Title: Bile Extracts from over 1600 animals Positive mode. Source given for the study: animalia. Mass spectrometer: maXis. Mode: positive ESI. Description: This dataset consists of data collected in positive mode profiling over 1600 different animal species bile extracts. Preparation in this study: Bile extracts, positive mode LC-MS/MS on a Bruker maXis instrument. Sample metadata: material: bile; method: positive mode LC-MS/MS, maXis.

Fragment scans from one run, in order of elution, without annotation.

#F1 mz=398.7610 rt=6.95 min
355.212 129
341.193 34
339.211 54
338.206 269
337.204 999
331.206 82
320.193 37
319.194 161
313.213 55
258.038 31
216.976 32
198.973 42
184.075 100
181.024 36
163.015 159
124.999 63

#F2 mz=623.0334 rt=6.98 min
623.031 999
558.024 279
541.003 100
540.005 923
477.982 304
475.994 177
456.987 55
455.987 232
416.961 63
415.967 130
413.975 222
394.974 66
393.971 270
391.975 54
373.957 74
351.964 60
331.952 103
291.931 71
290.923 72
289.941 69
254.926 56
204.977 58

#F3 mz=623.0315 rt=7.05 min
623.032 959
559.013 65
558.011 311
541.011 144
540.003 999
539.895 77
478.998 103
477.988 408
475.994 307
475.941 75
455.988 211
415.977 146
413.974 162
393.968 234
391.979 66
353.968 63
351.961 82
331.958 97
291.939 75
290.929 85
289.943 116
125.993 72

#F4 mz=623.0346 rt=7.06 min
623.029 933
558.017 379
541.003 132
540.007 999
478.984 53
477.987 430
475.993 197
457.981 47
455.990 148
415.981 92
415.943 44
413.975 132
393.970 297
373.961 47
354.945 45
351.965 96
333.950 51
332.943 46
331.952 127
291.939 74
289.947 145
269.931 44

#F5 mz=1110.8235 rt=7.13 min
782.551 97
781.555 434
780.551 999
722.476 97
721.478 263
598.487 69
597.484 155
575.498 36
146.982 107

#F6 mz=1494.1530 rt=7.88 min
1494.156 852
1492.150 113
762.584 72
761.583 283
760.584 619
759.583 45
758.572 59
736.575 75
735.572 269
734.569 698
185.073 45
184.073 999

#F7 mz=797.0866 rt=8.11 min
795.570 106
794.568 192
784.583 33
783.562 66
782.565 176
760.583 61
749.506 34
736.494 59
735.495 115
723.494 72
612.505 47
611.500 90
599.497 53
185.079 62
184.073 999
146.982 164

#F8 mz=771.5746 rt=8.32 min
761.585 63
760.583 115
724.493 33
723.490 63
599.500 39
185.075 55
184.073 999
146.982 50

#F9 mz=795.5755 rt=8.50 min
795.570 52
787.611 44
786.601 107
784.573 42
783.574 132
782.566 300
750.513 75
749.508 122
736.490 31
735.493 56
724.503 40
723.495 124
626.519 33
625.515 113
611.501 41
603.534 40
600.494 32
599.486 67
577.514 31
185.076 61
184.073 999
146.983 250

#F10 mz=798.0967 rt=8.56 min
796.583 54
795.581 31
787.600 64
786.598 104
783.568 103
782.568 189
750.514 59
749.511 125
724.504 36
723.492 84
626.519 45
625.517 89
599.495 46
185.076 58
184.073 999
146.982 185

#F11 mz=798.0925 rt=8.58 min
796.583 46
794.570 34
787.606 62
786.602 117
783.574 97
782.565 182
750.500 57
749.512 143
724.503 32
723.494 76
626.521 46
625.516 82
603.539 42
599.493 55
185.076 65
184.073 999
146.981 205

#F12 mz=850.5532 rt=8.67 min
784.564 93
784.506 61
783.567 517
783.484 103
782.564 999
780.540 90
780.449 63
725.504 84
724.490 141
723.500 506
601.511 66
600.503 263
599.499 550
578.529 124
577.516 286
467.241 97
185.081 61
184.074 366
164.918 57
146.983 836
109.101 72
97.104 60

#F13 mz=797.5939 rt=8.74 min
797.588 47
787.603 75
786.597 157
783.567 87
782.567 170
750.513 62
749.506 142
737.510 39
724.499 34
723.489 79
626.518 47
625.514 106
603.539 33
599.501 50
185.077 63
184.073 999
146.982 199

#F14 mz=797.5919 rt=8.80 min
797.585 56
787.603 95
786.600 170
783.567 69
782.566 170
750.515 79
749.509 151
737.507 44
724.497 35
723.492 75
626.521 50
625.517 104
613.515 34
603.527 40
599.495 43
185.075 44
184.074 999
146.982 247

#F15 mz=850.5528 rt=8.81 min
792.576 65
784.547 124
784.469 68
783.560 390
782.565 998
782.416 122
725.515 61
725.473 75
724.494 349
723.493 605
723.419 84
723.350 106
601.504 78
600.495 180
599.491 519
578.521 101
577.523 309
577.453 148
504.339 61
184.075 142
146.982 999
109.104 81

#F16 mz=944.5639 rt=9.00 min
810.605 163
809.585 758
809.487 134
808.586 999
808.386 89
808.338 50
783.539 50
751.547 51
750.593 49
750.519 277
750.434 53
749.509 505
626.520 214
626.467 110
625.518 605
604.527 76
603.517 130
603.453 48
184.071 117
184.052 64
164.989 67
146.982 794

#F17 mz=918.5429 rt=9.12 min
840.669 88
785.566 65
784.581 84
783.569 648
783.503 219
782.564 999
782.461 110
780.536 95
724.496 167
723.481 622
723.430 89
625.529 112
613.480 65
601.517 111
600.500 267
599.492 300
599.385 80
598.483 67
578.520 128
577.524 223
247.241 76
146.981 632

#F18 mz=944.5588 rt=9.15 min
876.541 50
810.589 191
809.580 514
809.487 65
808.573 999
751.497 50
751.443 50
750.507 271
749.508 392
627.490 37
626.510 156
626.407 40
625.513 372
625.426 52
605.540 41
604.524 73
603.525 125
184.075 39
164.995 41
147.989 67
146.982 641
146.936 60

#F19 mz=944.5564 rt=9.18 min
876.546 37
811.601 33
810.583 142
809.580 496
809.468 48
808.579 999
808.415 34
751.512 58
750.519 153
750.444 53
749.510 441
749.351 33
627.519 42
626.514 110
625.510 338
604.517 39
603.530 164
184.070 38
146.984 437

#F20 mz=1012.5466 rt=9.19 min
877.541 55
876.573 80
876.516 42
832.542 40
811.649 39
811.578 39
810.585 142
809.589 415
809.505 132
808.584 999
806.520 41
783.573 101
782.591 89
750.518 181
749.507 268
626.524 66
625.513 160
603.529 49
603.497 50
600.510 50
184.058 46
146.981 270

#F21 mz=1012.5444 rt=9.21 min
877.585 55
876.582 112
811.589 80
810.590 190
809.588 366
809.374 62
808.587 999
808.431 52
808.366 36
808.287 40
806.539 40
783.553 38
782.573 46
751.559 33
750.513 185
749.504 314
626.532 64
625.527 123
625.412 35
603.520 63
578.505 43
146.985 206

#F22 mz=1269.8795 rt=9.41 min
877.571 68
876.575 276
867.573 58
835.598 48
810.596 230
809.693 65
809.580 633
809.447 93
808.573 999
808.474 199
808.437 145
808.345 48
800.652 54
796.575 107
783.570 262
783.493 64
782.551 203
770.587 52
749.511 103
737.489 56
625.478 71
146.979 57

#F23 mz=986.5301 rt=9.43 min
850.458 63
809.606 81
809.493 57
808.585 234
797.580 66
785.581 57
784.587 95
783.573 514
783.458 139
782.562 999
780.552 110
724.509 167
723.495 462
625.514 87
600.495 65
599.498 108
577.546 110
577.510 137
184.068 59
164.981 53
146.982 355

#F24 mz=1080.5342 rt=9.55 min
944.557 62
876.563 92
811.556 135
810.576 190
810.517 60
809.591 431
809.475 77
809.419 75
808.585 999
782.560 162
750.510 103
750.470 127
749.510 368
749.435 72
749.370 62
626.476 91
625.485 114
600.503 68
599.479 60
294.934 70
226.952 118
146.979 163

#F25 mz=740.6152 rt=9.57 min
738.496 35
675.647 35
674.629 84
673.626 427
673.513 38
672.628 999
603.529 42
184.069 111

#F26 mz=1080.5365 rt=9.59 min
876.558 107
810.591 193
810.540 71
809.588 602
809.449 51
808.586 999
808.451 81
808.397 50
783.579 92
782.567 131
751.536 59
750.500 147
749.506 357
673.650 49
626.526 62
625.522 53
603.529 53
427.263 49
362.928 92
226.952 259
184.069 81
146.982 182

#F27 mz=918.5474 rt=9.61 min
808.591 157
784.565 193
783.565 582
782.569 999
782.407 90
780.576 69
780.539 57
749.523 58
725.508 83
724.516 172
724.477 143
723.497 418
723.351 98
721.485 69
600.505 230
599.496 300
578.520 55
577.525 164
467.244 53
441.236 53
164.997 63
146.982 848

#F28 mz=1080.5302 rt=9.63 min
876.596 46
876.544 46
810.601 126
810.547 106
809.582 459
809.448 60
808.690 45
808.582 999
808.387 61
796.590 44
783.491 64
782.571 137
751.505 69
750.519 131
749.509 227
625.519 122
625.440 64
604.529 59
603.535 53
362.922 50
226.948 44
146.981 178

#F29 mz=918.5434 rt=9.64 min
808.588 70
785.588 79
784.604 86
784.525 69
783.560 493
783.468 132
782.570 891
782.463 146
781.564 68
780.556 102
749.512 65
724.498 203
724.459 128
723.489 426
723.440 208
721.470 64
600.507 166
599.497 494
577.507 283
421.232 65
164.991 65
146.982 999

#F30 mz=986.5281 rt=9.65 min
810.592 80
809.593 123
808.561 145
796.577 94
784.558 205
783.569 381
782.568 999
782.437 93
750.526 75
750.429 67
724.496 104
724.467 80
723.496 585
626.531 73
625.510 86
600.480 68
599.496 340
578.516 132
577.515 80
421.237 146
184.066 136
146.984 357
